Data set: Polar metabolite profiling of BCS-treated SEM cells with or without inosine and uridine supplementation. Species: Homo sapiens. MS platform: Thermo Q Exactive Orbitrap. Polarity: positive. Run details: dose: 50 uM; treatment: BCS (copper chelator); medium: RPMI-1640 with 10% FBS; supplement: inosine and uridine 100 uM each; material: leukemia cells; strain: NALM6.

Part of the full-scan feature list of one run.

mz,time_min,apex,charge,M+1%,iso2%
75.076,6.04,8.6e5,-,-,-
450.933,6.04,6.0e5,-,-,-
157.097,6.04,4.9e5,-,-,-
440.942,6.04,2.5e5,-,-,-
466.907,6.04,2.1e5,-,-,-
118.122,6.04,1.8e5,-,-,-
929.985,6.04,1.4e5,-,-,-
534.379,6.04,1.2e5,-,-,-
485.394,6.04,9.9e4,-,-,-
112.075,6.04,8.5e4,-,-,-
291.252,6.04,8.1e4,-,-,-
359.253,6.06,3.1e5,-,-,-
518.369,6.06,3.1e5,1,39,-
620.435,6.06,2.8e5,-,-,-
501.002,6.06,1.4e5,-,-,-
228.086,6.06,1.4e5,-,-,-
133.079,6.06,9.9e4,-,-,-
839.912,6.06,8.1e4,-,-,-
428.206,6.06,7.3e4,-,-,-
229.154,6.08,5.8e5,-,-,-
116.080,6.08,3.5e5,-,-,-
116.060,6.08,3.3e5,-,-,-
230.186,6.08,2.0e5,-,-,-
206.077,6.08,1.8e5,-,-,-
514.314,6.08,1.8e5,-,-,-
170.096,6.08,1.5e5,-,-,-
719.576,6.08,9.4e4,-,-,-
370.279,6.08,9.1e4,-,-,-
152.070,6.08,7.1e4,-,-,-
181.028,6.10,2.0e5,-,-,-
141.139,6.10,1.6e5,-,-,-
305.268,6.10,8.7e4,-,-,-
150.128,6.10,8.2e4,-,-,-
149.060,6.10,6.5e4,-,-,-
165.051,6.11,7.5e5,-,-,-
459.974,6.11,3.0e5,1,32,-
143.154,6.11,2.4e5,-,-,-
185.165,6.11,1.8e5,-,-,-
167.048,6.11,1.1e5,-,-,-
461.206,6.11,9.9e4,-,-,-
817.932,6.13,3.7e5,1,35,-
124.024,6.13,1.7e5,-,-,-
195.076,6.13,1.2e5,-,-,-
468.389,6.13,1.1e5,-,-,-
189.123,6.15,2.6e5,-,-,-
367.005,6.15,2.4e5,-,-,-
113.107,6.15,1.9e5,-,-,-
289.089,6.15,1.5e5,-,-,-
286.248,6.15,1.2e5,-,-,-
88.112,6.17,9.3e5,-,-,-
116.037,6.17,8.8e5,-,-,-
191.102,6.17,5.1e5,-,-,-
176.038,6.17,4.7e5,-,-,-
575.129,6.17,3.4e5,-,-,-
273.071,6.17,3.1e5,-,-,-
171.076,6.17,2.4e5,-,-,-
101.107,6.17,2.3e5,-,-,-
433.108,6.17,2.2e5,-,-,-
306.081,6.17,2.1e5,-,-,-
188.055,6.17,2.0e5,-,-,-
387.102,6.17,2.0e5,-,-,-
347.058,6.17,1.8e5,-,-,-
262.128,6.17,1.7e5,-,-,-
350.977,6.17,1.4e5,-,-,-
391.026,6.17,1.2e5,-,-,-
282.083,6.19,9.8e5,-,-,-
90.091,6.19,7.7e5,-,-,-
182.048,6.19,5.2e5,-,-,-
116.106,6.19,4.4e5,-,-,-
786.162,6.19,3.0e5,-,-,-
284.133,6.19,2.3e5,-,-,-
258.072,6.19,1.9e5,-,-,-
129.139,6.19,1.7e5,-,-,-
710.996,6.19,1.6e5,-,-,-
247.128,6.19,1.5e5,-,-,-
354.984,6.19,1.4e5,-,-,-
176.092,6.19,1.4e5,-,-,-
84.508,6.19,1.3e5,-,-,-
512.415,6.19,1.2e5,-,-,-
101.071,6.19,1.1e5,-,-,-
122.070,6.19,1.1e5,-,-,-
303.081,6.21,7.4e5,-,-,-
278.123,6.21,7.1e5,-,-,-
653.103,6.21,6.9e5,1,35,-
205.082,6.21,2.5e5,-,-,-
258.108,6.21,2.5e5,-,-,-
260.112,6.21,2.4e5,-,-,-
106.050,6.21,1.2e5,-,-,-
281.112,6.21,1.1e5,-,-,-
126.055,6.21,1.1e5,-,-,-
276.090,6.23,2.3e5,-,-,-
230.066,6.23,2.3e5,-,-,-
162.076,6.23,1.5e5,-,-,-
229.118,6.23,1.4e5,-,-,-
155.010,6.23,1.2e5,-,-,-
836.613,6.23,9.2e4,-,-,-
424.088,6.25,5.2e5,-,-,-
217.118,6.25,4.6e5,-,-,-
320.078,6.25,2.7e5,-,-,-
681.028,6.25,1.7e5,-,-,-
